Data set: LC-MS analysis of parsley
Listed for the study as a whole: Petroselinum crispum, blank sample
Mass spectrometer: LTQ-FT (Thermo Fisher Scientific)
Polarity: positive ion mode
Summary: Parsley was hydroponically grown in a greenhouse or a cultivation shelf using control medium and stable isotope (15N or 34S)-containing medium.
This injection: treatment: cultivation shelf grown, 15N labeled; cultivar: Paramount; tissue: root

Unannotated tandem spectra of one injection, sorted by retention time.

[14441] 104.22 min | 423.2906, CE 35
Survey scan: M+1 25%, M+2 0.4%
mz,intensity
159.0641,2
195.0793,5
201.2217,2
229.1736,2
231.2429,2
259.2460,2
263.2742,3
265.2047,2
271.2504,3
279.2215,3
283.3148,2
293.3294,2
297.2898,5
299.2502,2
311.2735,4
325.2429,2
327.3822,2
329.3964,2
335.3991,3
337.3144,3
345.3997,2
349.3353,2
363.3136,53
373.3712,7
391.2992,100
392.2892,3
395.3281,9
405.3479,9

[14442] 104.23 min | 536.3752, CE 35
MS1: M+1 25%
mz,intensity
162.9747,45
270.2378,55
286.7468,25
293.0234,28
312.2657,100
320.3121,55
339.1343,42
347.2198,45
391.3284,28
394.2850,38
418.8870,28
421.2003,35
458.7904,35
475.2301,62
478.5582,46
480.8352,59
492.5090,66
499.4947,31
508.5803,48
517.1122,45
518.4248,55
519.6806,46

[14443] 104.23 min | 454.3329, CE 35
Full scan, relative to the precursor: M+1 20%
mz,intensity
240.1892,48
252.1696,67
332.3436,54
366.2297,60
391.1468,82
394.7682,100
395.3796,60
397.1342,60
426.3154,74
435.8465,74
437.5045,61

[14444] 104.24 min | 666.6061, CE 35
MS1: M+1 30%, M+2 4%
mz,intensity
194.2410,9
255.2842,14
258.1932,8
271.2658,6
274.2739,10
302.1093,7
311.6786,19
333.1985,19
362.3441,10
382.3173,10
434.7424,12
475.2860,9
498.1410,9
553.2599,13
557.5987,10
566.6959,9
578.4293,6
581.7913,10
585.7197,25
599.2913,8
607.0778,9
610.4976,43
617.5451,55
628.1660,12
631.5676,17
635.3272,52
648.2841,100
649.3439,13

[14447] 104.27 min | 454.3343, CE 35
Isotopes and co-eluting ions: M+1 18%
mz,intensity
181.0444,27
214.1080,19
319.3444,35
334.7637,22
371.1660,35
373.3106,35
394.7830,35
396.0127,14
398.3342,38
408.2428,33
409.0956,22
423.4018,38
427.2603,36
436.4220,100
437.2226,52

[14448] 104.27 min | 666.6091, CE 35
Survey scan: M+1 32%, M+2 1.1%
mz,intensity
271.1517,34
299.1974,17
324.3206,17
335.3450,36
378.2936,24
385.4733,19
393.1596,41
418.2326,17
420.2468,22
429.4007,17
449.0979,15
464.3763,29
473.3497,15
553.4127,15
571.5450,19
588.6981,19
599.6591,29
603.4832,58
608.6002,27
617.2637,100
621.4205,22
622.7007,19
626.3889,29
634.8214,96
637.2208,25
639.8619,27
648.3754,100
649.0257,47

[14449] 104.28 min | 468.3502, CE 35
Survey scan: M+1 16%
mz,intensity
183.0162,20
187.1381,12
193.0458,12
199.8244,14
220.0449,14
239.1352,56
241.1924,7
242.1766,16
278.2506,10
329.3854,9
335.3007,13
372.2194,38
380.7265,13
385.2568,13
412.2144,10
419.1496,9
422.0366,28
423.1489,12
436.0278,25
450.4894,100
451.3902,26

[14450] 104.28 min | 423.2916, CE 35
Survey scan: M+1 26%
mz,intensity
159.0726,3
195.1209,2
201.1652,2
229.0768,3
259.2365,2
263.2417,2
271.2717,4
279.2681,3
283.1991,2
293.1775,2
297.1510,4
299.3342,2
311.3008,4
315.2677,2
331.3615,2
335.3809,2
337.3480,3
349.3772,2
363.2878,56
364.3162,19
373.3344,9
375.3385,30
391.2782,100
392.3303,40
395.2685,9
396.3564,3
405.3189,9
406.4095,8

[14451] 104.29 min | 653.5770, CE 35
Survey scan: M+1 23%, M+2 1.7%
mz,intensity
187.1402,6
191.0617,13
201.0235,23
205.0441,8
215.0531,24
217.1063,7
219.2443,8
243.1547,11
271.0722,9
351.1417,9
355.3489,7
369.4114,12
371.3055,19
383.3691,100
389.2605,26
397.0436,6
401.2297,34
407.1547,6
409.4776,6
430.0649,6
478.5112,6
521.1204,12
593.6480,11
603.5623,6
607.3134,6
618.3181,7
621.5582,7
635.6183,45

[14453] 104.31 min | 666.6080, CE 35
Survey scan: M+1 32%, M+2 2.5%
mz,intensity
267.1841,20
433.2250,14
443.2032,11
445.6746,19
454.9414,16
463.5367,19
465.5218,51
468.5374,24
518.4816,13
536.3660,15
538.5005,13
554.6511,21
562.5523,14
581.2011,14
584.5074,22
596.4300,13
599.6190,37
602.6913,15
603.4184,35
610.6914,16
615.9635,15
617.5095,44
620.1610,41
635.3118,75
636.1792,23
647.7810,42
648.6072,100
649.7112,20

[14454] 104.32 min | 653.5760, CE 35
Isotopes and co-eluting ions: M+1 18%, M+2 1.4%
mz,intensity
201.0013,14
214.9777,10
229.1778,8
243.1231,10
249.2459,6
271.1838,16
272.1854,13
273.1846,8
285.2195,10
327.3038,7
341.1795,7
355.1262,16
355.7547,6
357.0969,6
369.4395,15
371.4185,11
383.3464,100
387.3159,7
389.4030,21
401.3845,43
406.9744,12
519.1171,8
521.1048,10
604.0118,7
621.4615,6
622.2120,6
635.0468,25
636.0080,16

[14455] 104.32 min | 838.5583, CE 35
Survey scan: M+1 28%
mz,intensity
245.2382,3
337.2955,42
353.4126,3
404.6674,3
467.1653,5
541.3174,100
565.2651,36
575.5895,82
594.4065,3
605.5911,6
610.3177,6
627.7089,5
675.8401,5
688.3867,3
717.6091,3
747.2211,5
751.8005,3
777.4456,4
778.5546,3
787.1828,3
788.8240,5
791.5876,3
792.7029,3
802.4247,4
803.4938,15
810.2651,3
819.9121,4
821.4069,5

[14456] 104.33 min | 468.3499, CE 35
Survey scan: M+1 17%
mz,intensity
226.0791,9
233.1507,7
239.1340,24
273.9762,6
311.1850,14
354.4221,8
355.2224,9
381.2087,13
400.9004,5
408.9233,6
436.4117,24
440.6820,26
449.7368,49
450.4255,100

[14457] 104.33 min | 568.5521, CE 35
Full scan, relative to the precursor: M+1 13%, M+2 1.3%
mz,intensity
295.2994,2
312.2798,1
313.3233,3
314.2739,2
330.2794,12
519.1241,2
523.3886,1
550.6186,100
551.6431,13
552.7923,2

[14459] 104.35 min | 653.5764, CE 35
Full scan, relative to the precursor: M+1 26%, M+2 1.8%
mz,intensity
190.8369,8
200.9931,32
203.1049,11
215.0234,18
219.0984,16
229.1281,9
232.9586,8
251.1056,7
261.1799,6
271.1954,41
272.3419,10
315.2292,8
327.1208,9
331.1940,6
355.3374,31
369.4186,12
371.4051,7
383.4644,100
389.1302,20
400.6507,9
401.2630,23
407.0676,14
483.5160,6
585.2872,9
593.7463,9
622.0842,6
635.5154,66
636.5432,11

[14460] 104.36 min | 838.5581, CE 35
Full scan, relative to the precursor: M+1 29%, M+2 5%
mz,intensity
313.3430,100
333.3641,2
337.3555,38
338.3359,5
353.0589,2
371.3581,1
393.3038,2
444.7040,2
507.4523,2
539.3657,3
540.7973,7
541.4402,48
565.3242,25
575.0576,9
575.6705,50
576.5919,2
617.5778,2
719.4384,3
736.5908,2
738.3746,1
742.1797,2
762.1610,3
775.4622,3
783.9219,2
785.6248,5
803.4897,5
819.8826,6
821.2900,12

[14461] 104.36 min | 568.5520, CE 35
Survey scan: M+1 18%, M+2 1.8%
mz,intensity
295.1419,2
313.3392,2
314.3658,3
330.4075,12
505.3547,2
519.4866,3
525.2345,1
537.4525,1
550.6684,100
551.7309,8
552.5897,1

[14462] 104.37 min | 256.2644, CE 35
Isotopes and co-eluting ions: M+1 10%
mz,intensity
73.9580,8
80.9150,4
82.9353,5
85.0429,4
85.9553,3
87.9803,100
93.0091,3
95.0134,7
96.9507,9
99.9516,6
102.0254,97
106.9441,5
109.0093,3
111.0515,7
116.0228,49
121.0078,6
124.9904,4
130.0789,25
135.0989,6
144.0579,11
149.0119,5
158.0401,19
163.1276,2
172.0815,18
186.1763,23
200.2160,15
214.2660,10
228.1806,4

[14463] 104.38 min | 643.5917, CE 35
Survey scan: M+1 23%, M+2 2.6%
mz,intensity
186.1978,22
207.1041,60
251.0852,20
281.1179,22
301.0718,32
362.8936,33
365.4478,38
417.4861,24
445.9978,33
450.5428,44
455.3970,20
457.4777,34
469.2258,31
499.2573,36
510.9734,32
520.3852,41
531.8396,22
542.6019,78
557.7758,31
571.9406,20
585.7044,22
593.7845,22
599.1169,34
612.5297,44
613.6091,23
625.6744,100
626.3726,68
627.7941,22

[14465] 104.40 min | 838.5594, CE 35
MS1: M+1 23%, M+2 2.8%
mz,intensity
245.1286,3
313.3641,100
331.2589,3
337.3305,42
356.9218,3
467.2253,6
473.3696,6
506.5705,3
539.2727,4
541.3307,80
555.3574,2
563.8143,4
565.2775,30
575.5723,84
581.4600,3
599.6865,4
652.6413,2
683.6545,2
694.6900,4
755.1158,3
775.1002,3
777.9843,4
779.7081,3
785.5746,6
802.6672,5
803.5941,13
819.8585,5
821.5654,6

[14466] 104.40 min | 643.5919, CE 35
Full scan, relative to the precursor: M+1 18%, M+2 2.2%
mz,intensity
283.3297,15
284.7288,12
298.2148,16
310.1646,12
330.2176,30
340.3758,18
355.2344,14
356.2084,34
369.0637,15
376.6974,13
395.3942,12
446.1433,20
465.1328,15
467.3282,21
539.6414,13
542.6129,18
559.8808,17
583.4250,16
585.4730,14
593.3528,18
594.0775,43
598.2852,19
599.3891,60
612.5292,34
615.6713,32
625.0452,100
625.7230,45
626.4761,18

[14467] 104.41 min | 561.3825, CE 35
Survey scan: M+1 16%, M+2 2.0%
mz,intensity
177.0082,100
215.1669,2
251.1896,5
461.2460,1
487.4455,3
497.2158,1
511.2570,1
515.3651,3
542.5910,1
543.5208,7

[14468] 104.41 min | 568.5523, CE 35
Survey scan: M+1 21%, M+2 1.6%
mz,intensity
295.2396,1
313.3104,3
330.3219,10
519.3949,2
534.6670,1
550.6596,100
551.6965,12
552.5660,1

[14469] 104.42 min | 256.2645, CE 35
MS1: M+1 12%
mz,intensity
73.9802,7
79.0129,3
80.9436,6
83.0356,4
84.9844,4
87.9058,100
92.9397,6
94.9903,9
97.0802,6
99.9770,7
101.9632,93
107.0816,3
109.0543,3
114.0314,5
115.9145,49
120.9958,5
130.0794,23
135.0050,3
144.0017,16
149.0810,3
158.1328,15
163.0906,2
172.1173,19
186.1470,22
200.1806,20
214.2710,9
228.2163,3
238.1367,3

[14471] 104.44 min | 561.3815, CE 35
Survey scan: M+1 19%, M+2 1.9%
mz,intensity
177.0666,100
251.1018,5
296.2599,1
367.2283,1
487.4024,2
504.8819,1
515.2709,2
525.2073,1
529.3839,2
541.8957,1
542.5179,2
543.4760,3

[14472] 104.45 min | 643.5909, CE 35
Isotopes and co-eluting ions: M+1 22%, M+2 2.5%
mz,intensity
211.1178,12
229.1128,9
258.1140,13
298.0898,11
328.3973,10
329.2967,16
335.2155,32
355.2441,25
367.3475,13
371.0317,21
372.0227,37
377.3132,12
397.4153,20
411.2947,9
477.3536,12
485.4146,9
503.6552,26
506.6615,10
543.9417,29
561.5836,12
576.5115,10
578.0120,25
592.6708,9
598.8004,10
611.3956,14
612.2491,32
625.4764,100
626.5309,52

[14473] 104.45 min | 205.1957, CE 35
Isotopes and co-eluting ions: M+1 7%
mz,intensity
80.9719,6
93.0283,2
95.0105,22
96.9518,1
106.9215,7
109.0566,27
110.9975,2
120.9763,26
123.0671,11
134.9943,42
137.1096,1
149.0139,100
163.0843,11
177.0233,2

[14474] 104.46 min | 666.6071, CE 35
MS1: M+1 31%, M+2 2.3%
mz,intensity
261.0807,11
311.8773,12
324.1786,55
325.2568,15
326.3873,15
357.2777,27
367.2944,19
414.9508,14
490.3658,29
493.7864,16
513.3325,24
537.1587,16
548.3302,16
551.6378,15
579.2462,17
581.5368,30
603.4117,17
607.2755,34
609.7469,14
612.9345,11
621.2823,33
625.3849,27
636.2005,15
636.8076,44
639.5389,31
648.9386,100
649.7346,91
650.5862,54

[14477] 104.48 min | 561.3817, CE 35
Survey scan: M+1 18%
mz,intensity
176.9771,100
228.1359,1
233.0626,2
251.2078,3
310.3848,1
369.3612,1
468.9263,1
487.5397,6
493.5795,1
501.6667,1
503.5983,2
515.6265,1
529.2487,3
543.3624,3

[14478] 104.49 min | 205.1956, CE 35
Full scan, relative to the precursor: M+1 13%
mz,intensity
80.9727,5
92.9025,2
94.9195,20
97.0228,2
107.0052,7
109.0354,26
110.9517,2
121.0559,27
122.9830,12
135.0058,43
137.0812,1
149.0004,100
163.1146,12
177.1540,2

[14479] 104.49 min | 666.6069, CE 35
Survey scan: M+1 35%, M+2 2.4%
mz,intensity
291.2007,16
323.0110,20
325.0430,16
336.7390,14
377.0044,23
389.1524,27
465.3163,55
472.4311,21
515.3226,14
523.7779,19
535.2318,14
558.4721,37
565.7342,18
569.4565,15
583.5667,18
586.6699,35
600.1603,44
607.5229,49
618.4446,38
621.5453,39
622.4664,23
631.3947,42
633.2523,14
635.3560,51
636.4209,30
638.5191,30
649.0649,100
649.6776,89

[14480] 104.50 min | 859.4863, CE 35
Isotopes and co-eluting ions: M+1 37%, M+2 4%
mz,intensity
313.3821,5
373.4317,5
418.1240,3
461.7469,3
511.1959,4
533.6548,3
537.3662,3
565.0861,3
567.1634,4
577.6046,3
579.3245,11
581.5149,3
585.3076,3
597.2166,3
603.2817,14
604.4439,6
621.2900,7
631.4071,100
668.6362,3
729.7382,3
766.4301,3
771.7069,3
773.8245,5
798.5305,3
813.6644,4
814.3245,7
840.9744,3
841.7562,4

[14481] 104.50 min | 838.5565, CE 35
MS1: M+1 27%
mz,intensity
313.3760,100
314.3189,6
337.3824,40
338.3945,6
370.8560,2
423.4326,4
455.5582,2
467.2918,8
511.5043,3
541.3788,77
542.2943,14
548.3028,2
558.7368,2
565.3810,40
566.2906,3
575.5081,48
576.5916,26
610.2125,3
646.5839,2
753.3278,3
775.2938,2
786.0634,2
786.7533,2
795.5015,2
803.4151,24
804.6188,5
821.3095,9
821.9389,3

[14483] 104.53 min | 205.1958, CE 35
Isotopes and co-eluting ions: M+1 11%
mz,intensity
80.9784,6
92.9933,2
95.0028,21
97.0560,2
107.0362,6
108.9479,28
110.9916,2
120.9705,27
122.9566,12
135.0026,43
137.0948,1
149.1087,100
163.1114,12
177.1061,2
190.0314,1

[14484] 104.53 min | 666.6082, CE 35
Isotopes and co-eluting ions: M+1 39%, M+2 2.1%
mz,intensity
290.9929,9
299.0795,12
323.2867,8
387.6675,8
389.2817,14
394.7041,24
414.3153,8
465.1390,9
495.3333,14
515.4114,8
521.1480,10
537.0959,7
539.4046,12
545.5546,9
551.3216,8
565.3795,10
596.5983,14
600.5873,15
603.3255,13
608.2682,9
617.8160,13
621.0588,15
623.4070,8
635.4324,30
639.6668,7
648.8964,90
649.6368,100
650.5980,20

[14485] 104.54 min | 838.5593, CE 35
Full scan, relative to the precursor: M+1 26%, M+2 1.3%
mz,intensity
245.0488,2
257.2523,2
263.2705,6
313.3312,100
314.2690,14
331.2311,4
332.3510,2
337.2946,42
398.1653,2
437.4325,2
467.2526,3
468.3132,2
541.3506,66
542.4144,14
565.2610,25
566.3168,3
575.5961,53
576.6437,12
593.5787,2
600.1964,2
613.4901,2
692.3314,2
749.2459,2
785.5110,2
793.6915,3
803.5053,20
804.6339,3
821.3941,22

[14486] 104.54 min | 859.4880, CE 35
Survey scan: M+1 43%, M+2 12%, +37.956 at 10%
mz,intensity
325.3852,2
401.4852,4
407.3984,2
487.2581,2
544.2065,2
565.6049,4
579.4650,4
603.5016,12
613.6140,3
621.1131,15
621.7717,3
631.4160,100
632.3149,3
656.3709,2
667.4034,4
677.4950,3
719.0280,2
727.4462,3
728.8915,4
744.7796,2
774.6432,4
780.2781,2
785.4626,2
799.8889,8
800.8365,4
813.2954,6
822.5114,5
841.6276,12

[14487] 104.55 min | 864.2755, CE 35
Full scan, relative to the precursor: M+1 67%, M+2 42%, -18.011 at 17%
mz,intensity
250.9467,11
267.0309,14
281.1113,52
325.1398,13
327.0654,6
341.1278,30
355.1536,100
371.1224,49
427.2673,9
429.1464,36
445.1748,20
451.3664,7
488.4237,9
503.1516,16
522.4201,6
573.2100,17
583.3878,24
608.6541,7
646.6104,8
729.7308,7
787.5527,9
788.6133,26
793.5817,8
800.3934,8
814.2682,10
814.8702,35
819.5182,7
846.0757,26

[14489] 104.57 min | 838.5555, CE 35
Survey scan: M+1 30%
mz,intensity
263.2930,3
313.2923,100
314.3093,17
330.7956,3
334.2928,4
337.2605,40
338.2458,9
364.3829,3
433.4469,3
445.2249,4
467.2207,20
491.3473,3
529.4585,3
541.3592,85
542.4653,14
565.3046,32
566.1900,5
575.5671,56
576.5612,24
593.4532,3
739.5500,3
764.2089,3
767.2579,3
803.5716,8
804.6384,3
807.4625,4
820.7934,6
821.6356,6

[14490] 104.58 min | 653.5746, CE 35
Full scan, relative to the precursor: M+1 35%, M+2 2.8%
mz,intensity
190.9694,5
200.9443,13
205.0179,10
215.1231,24
219.1476,8
229.0490,6
233.0764,8
271.1401,6
272.1723,11
285.0325,8
313.0233,10
319.3792,9
333.3737,16
355.2480,16
369.4404,12
383.2827,100
384.4417,23
389.2798,28
401.2282,41
545.8409,7
587.5328,7
595.4027,7
597.3922,17
619.6349,8
623.3439,6
635.9860,6
636.7591,9
637.5873,10

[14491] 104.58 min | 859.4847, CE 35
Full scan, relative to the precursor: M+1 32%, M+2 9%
mz,intensity
312.7787,3
405.3947,2
436.4648,4
521.0876,3
565.5845,2
575.5757,2
579.2941,13
601.5504,2
603.2104,19
621.2833,18
631.4072,100
652.6114,2
672.4760,2
690.6818,7
731.2782,2
761.3796,3
767.5967,3
769.1658,3
771.0013,3
795.4904,2
797.3740,3
798.6212,5
799.5450,2
827.5669,5
840.7277,9
841.3344,6
841.9548,3

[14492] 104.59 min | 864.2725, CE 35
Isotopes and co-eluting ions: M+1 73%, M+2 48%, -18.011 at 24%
mz,intensity
264.9231,7
267.0908,11
281.1005,29
325.1360,7
329.3373,3
341.0912,20
351.1229,5
355.1372,100
371.0751,12
372.9238,4
429.0823,34
445.0141,36
456.4216,4
477.1345,6
502.8967,8
559.1742,3
567.1097,3
583.2811,16
649.3778,4
700.0363,3
729.8063,4
788.5959,5
810.5660,4
814.2138,4
814.8870,6
831.4639,3
846.1207,9
846.7501,6

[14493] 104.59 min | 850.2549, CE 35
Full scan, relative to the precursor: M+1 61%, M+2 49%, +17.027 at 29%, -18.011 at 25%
mz,intensity
267.1185,49
281.1471,100
355.2408,49
455.4216,41
458.6587,41
503.3445,24
531.5210,22
533.5139,26
545.5074,60
554.1857,45
569.2974,26
578.9454,32
589.6280,38
593.4774,28
636.3679,28
651.3959,32
652.6033,35
668.1872,39
701.8029,27
715.4461,32
741.1288,30
772.4705,100
779.9772,24
788.7548,22
805.3181,32
815.8981,27
831.3344,62
832.6096,78

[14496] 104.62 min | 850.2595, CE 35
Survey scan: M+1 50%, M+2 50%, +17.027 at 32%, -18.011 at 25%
mz,intensity
267.0126,58
281.0921,100
312.1995,27
325.3198,34
348.8203,27
355.1096,78
373.2451,22
406.3591,27
489.3525,22
567.7210,22
569.2507,48
579.6130,38
637.4199,27
728.1411,36
731.4923,31
733.2578,31
761.4055,31
765.5438,27
772.3824,50
775.5952,32
794.1779,20
798.5096,46
803.5540,22
804.3109,50
814.7943,41
818.0629,37
832.0612,20
832.8620,41

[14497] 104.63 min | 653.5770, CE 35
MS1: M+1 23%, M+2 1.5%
mz,intensity
200.9930,22
203.1713,5
204.9925,8
215.1125,14
257.3173,5
272.1016,8
275.2759,14
313.2197,5
332.2530,6
341.3558,8
351.2642,7
355.3399,8
356.1463,9
357.2732,5
373.1727,6
383.3423,100
384.4520,29
389.2409,11
401.3845,10
577.9106,5
587.6748,7
591.4819,9
595.4706,16
597.4838,22
605.4920,19
626.1523,5
636.7346,21
646.2338,8

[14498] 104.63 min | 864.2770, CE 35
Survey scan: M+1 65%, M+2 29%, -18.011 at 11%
mz,intensity
251.0771,10
267.1304,10
281.0987,30
282.0498,7
297.0808,5
325.2716,14
326.1437,4
341.1513,21
355.1914,100
356.1289,15
358.7090,6
371.0327,24
429.3377,8
445.1285,17
446.0222,6
502.8834,12
504.2602,6
585.3911,54
593.0001,4
601.3791,6
609.3015,27
637.4800,4
805.6744,6
814.7499,13
815.9275,16
829.7830,4
846.5947,16
847.6116,7

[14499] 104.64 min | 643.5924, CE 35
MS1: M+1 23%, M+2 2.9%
mz,intensity
206.1319,13
223.1769,28
267.0692,18
309.0704,15
339.3127,12
352.1996,12
355.3984,17
370.8293,13
373.2196,49
412.8022,25
421.3044,18
453.1176,16
456.6690,14
458.2043,12
475.5317,19
500.3280,30
530.4536,13
532.7152,16
557.5046,34
577.6129,16
579.7360,13
580.4662,16
584.2877,21
595.2761,100
603.2518,15
608.2298,18
613.0546,19
626.3410,30

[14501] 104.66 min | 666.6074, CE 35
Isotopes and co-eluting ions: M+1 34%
mz,intensity
201.1747,5
295.2968,5
305.3083,9
369.4102,6
399.4754,5
411.2293,5
421.0110,6
423.3470,7
424.1147,10
431.1070,4
435.4533,7
460.3206,5
469.3715,5
496.9793,5
525.2375,5
527.4156,5
528.1550,6
529.6413,8
561.6710,7
564.4141,4
599.4343,11
603.5831,5
617.6160,29
621.3738,18
647.5771,9
648.6478,100
649.4866,29
652.3544,10

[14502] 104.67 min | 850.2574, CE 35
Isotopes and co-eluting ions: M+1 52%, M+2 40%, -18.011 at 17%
mz,intensity
267.2271,13
281.1558,22
355.1695,100
415.2094,29
507.9186,21
519.1177,21
534.2560,25
570.3748,39
572.2737,16
593.5180,23
595.2440,26
600.5739,16
635.1326,20
664.6992,14
684.7004,18
725.7143,25
731.7465,18
738.7219,23
749.4535,15
772.2919,15
789.8155,19
800.9034,13
803.9671,43
805.7479,13
814.4543,56
818.6014,16
831.5622,45
832.3656,82

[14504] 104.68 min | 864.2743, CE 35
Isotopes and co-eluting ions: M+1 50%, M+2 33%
mz,intensity
267.0842,38
267.8610,8
281.1490,65
282.1473,25
325.1713,16
341.1156,35
341.9989,7
355.1392,100
356.2724,18
370.9766,31
371.8970,15
429.0861,29
430.0943,13
445.0505,52
446.1830,6
503.1279,9
518.6785,7
585.4562,99
598.5010,6
608.1815,11
609.4717,51
788.9459,11
791.4892,7
814.8159,22
815.8503,13
833.4346,7
846.6864,10
847.5028,24

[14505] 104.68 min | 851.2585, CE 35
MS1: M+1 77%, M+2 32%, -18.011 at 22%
mz,intensity
297.7673,14
323.0867,12
326.8357,16
337.2838,34
355.1461,100
356.3518,15
410.0380,16
445.0563,19
483.1061,16
502.9415,15
504.1412,21
587.7036,16
601.6406,16
631.0049,21
674.7602,12
699.3296,12
704.4889,13
715.7176,15
725.3301,25
765.7057,14
783.2457,14
800.5423,14
801.8389,17
806.2499,17
814.7108,55
815.3815,18
832.6785,19
833.9495,54
